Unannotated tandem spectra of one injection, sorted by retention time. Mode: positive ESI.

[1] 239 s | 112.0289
112.029 (100) / 106.015 (15) / 99.021 (45) / 93.068 (10) / 93.022 (35) / 90.019 (7) / 88.021 (14) / 83.051 (12) / 81.021 (17)

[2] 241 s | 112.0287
112.029 (100) / 109.020 (11) / 102.026 (10) / 100.990 (7) / 99.020 (35) / 96.013 (13) / 93.021 (39) / 84.016 (16)

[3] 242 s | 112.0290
112.028 (100) / 109.039 (8) / 106.022 (8) / 99.021 (6) / 97.028 (5) / 93.021 (66) / 90.015 (9) / 88.026 (6)

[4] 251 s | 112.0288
112.030 (100) / 109.031 (11) / 99.026 (15) / 98.947 (8) / 93.023 (35) / 84.018 (10)

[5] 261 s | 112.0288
112.029 (100) / 109.035 (10) / 107.013 (11) / 103.026 (17) / 100.017 (10) / 99.022 (16) / 93.019 (15) / 90.015 (19)

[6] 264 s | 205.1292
205.126 (100) / 186.112 (6) / 182.087 (11) / 180.983 (5) / 178.121 (36) / 174.054 (7) / 168.025 (5) / 167.065 (10) / 150.014 (8) / 131.109 (5)
95.084 (7)

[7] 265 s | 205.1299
205.126 (100) / 193.112 (10) / 187.114 (8) / 184.002 (11) / 181.125 (8) / 178.105 (6) / 168.066 (13) / 163.125 (5) / 163.017 (7) / 148.852 (10)
147.068 (6) / 95.090 (8)

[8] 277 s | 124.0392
124.087 (14) / 124.040 (100) / 123.117 (2) / 123.098 (3) / 123.056 (10)

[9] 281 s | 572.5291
551.270 (14) / 549.238 (11) / 545.021 (12) / 541.024 (13) / 536.003 (15) / 527.492 (13) / 527.013 (49) / 526.506 (100) / 526.461 (25) / 476.485 (16)
451.495 (13) / 413.021 (11) / 388.171 (11) / 355.922 (12) / 338.159 (14) / 303.128 (11) / 280.136 (20) / 245.944 (11) / 242.085 (10) / 166.026 (11)
150.993 (13) / 149.011 (24)

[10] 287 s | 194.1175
194.114 (100) / 185.018 (10) / 177.137 (5) / 177.106 (6) / 171.987 (7) / 171.104 (11) / 170.974 (8) / 168.973 (7) / 164.985 (7) / 157.010 (8)
149.015 (8) / 135.045 (32) / 129.968 (9) / 120.080 (8) / 112.028 (10) / 81.070 (8)

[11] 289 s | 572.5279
545.903 (9) / 527.009 (26) / 526.505 (100) / 506.181 (8) / 481.158 (13) / 471.127 (15) / 460.062 (8) / 437.201 (9) / 433.480 (8) / 410.912 (9)
406.133 (8) / 404.141 (9) / 354.072 (11) / 337.029 (8) / 327.183 (10) / 302.368 (9) / 244.961 (13) / 235.161 (12) / 188.000 (7) / 136.013 (9)
130.997 (15) / 89.056 (8)

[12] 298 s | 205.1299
205.130 (100) / 196.127 (8) / 193.099 (9) / 191.181 (7) / 180.981 (6) / 179.123 (10) / 168.065 (10) / 162.927 (8) / 134.040 (7) / 121.098 (6)

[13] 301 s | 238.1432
238.141 (100) / 231.099 (5) / 216.132 (4) / 212.977 (3) / 202.138 (5) / 197.052 (2) / 196.102 (2) / 196.020 (3) / 194.980 (2) / 193.134 (5)
191.018 (6) / 186.074 (6) / 184.014 (3) / 178.125 (25) / 177.002 (6) / 155.999 (4) / 142.126 (3) / 107.964 (5) / 85.104 (3) / 83.023 (5)

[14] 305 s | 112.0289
112.029 (100) / 108.960 (6) / 107.028 (7) / 102.028 (6) / 100.036 (8) / 99.015 (18) / 97.030 (11) / 94.000 (7) / 93.020 (21) / 93.000 (8)
90.014 (7) / 88.010 (14) / 87.008 (6) / 84.082 (5) / 84.018 (7) / 75.047 (8) / 75.011 (6)

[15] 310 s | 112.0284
112.029 (100) / 108.020 (4) / 107.021 (7) / 106.031 (7) / 101.033 (7) / 100.947 (5) / 100.035 (8) / 100.017 (5) / 99.022 (27) / 99.005 (8)
98.976 (6) / 93.021 (12) / 88.007 (9) / 84.016 (8) / 75.046 (6)

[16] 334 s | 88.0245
86.009 (100)

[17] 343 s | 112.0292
112.029 (100) / 110.022 (6) / 109.039 (6) / 106.026 (8) / 100.944 (8) / 99.021 (22) / 98.016 (5) / 97.024 (7) / 93.021 (20) / 88.025 (5)
88.003 (7) / 79.018 (5) / 75.045 (4)

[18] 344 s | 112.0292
112.029 (100) / 103.046 (8) / 99.021 (16) / 98.013 (7) / 93.022 (32) / 90.003 (9) / 75.011 (19)

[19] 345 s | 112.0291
112.029 (100) / 97.008 (10) / 84.017 (8)

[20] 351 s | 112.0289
112.027 (100) / 108.013 (15) / 102.025 (12) / 99.022 (38) / 98.016 (23) / 97.022 (9) / 93.023 (43) / 93.008 (11) / 90.950 (17) / 88.955 (26)
88.025 (18) / 82.982 (13)

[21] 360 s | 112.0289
112.030 (100) / 106.028 (4) / 99.022 (15) / 97.009 (4) / 93.021 (26) / 88.949 (4) / 85.021 (5) / 84.015 (6) / 81.013 (5) / 75.047 (4)

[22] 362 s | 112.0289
112.028 (100) / 110.018 (16) / 109.015 (9) / 100.023 (9) / 99.020 (29) / 93.019 (20) / 90.013 (16) / 84.017 (26)

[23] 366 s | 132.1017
132.103 (100) / 130.033 (6) / 122.972 (3) / 121.030 (8) / 115.961 (6) / 114.094 (7) / 113.965 (5) / 112.031 (10) / 107.025 (8) / 93.023 (7)
90.951 (4) / 88.004 (4) / 87.102 (20) / 86.099 (86) / 85.031 (7) / 79.007 (7)

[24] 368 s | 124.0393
124.039 (100) / 84.963 (5)

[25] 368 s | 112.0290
112.030 (100) / 100.015 (7) / 99.022 (14) / 98.983 (9) / 97.010 (10) / 93.021 (12) / 88.023 (7) / 75.012 (3)

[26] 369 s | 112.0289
112.030 (100) / 107.026 (7) / 107.010 (8) / 106.014 (7) / 100.993 (4) / 100.031 (5) / 99.025 (10) / 97.011 (7) / 93.021 (45) / 90.950 (4)
90.018 (7) / 88.028 (11) / 85.020 (8) / 84.016 (7)

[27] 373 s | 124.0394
124.040 (100) / 93.023 (4)

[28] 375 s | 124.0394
124.039 (100) / 115.969 (2)

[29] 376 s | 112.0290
112.027 (100) / 106.030 (11) / 99.021 (20) / 99.003 (8) / 98.008 (12) / 93.022 (47) / 88.028 (9) / 84.017 (27) / 82.981 (7)

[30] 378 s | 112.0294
112.029 (100) / 109.029 (7) / 98.009 (7) / 93.022 (45) / 90.936 (4) / 84.018 (14) / 82.985 (6)

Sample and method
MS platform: maXis
Sample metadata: run type: blank
Dataset: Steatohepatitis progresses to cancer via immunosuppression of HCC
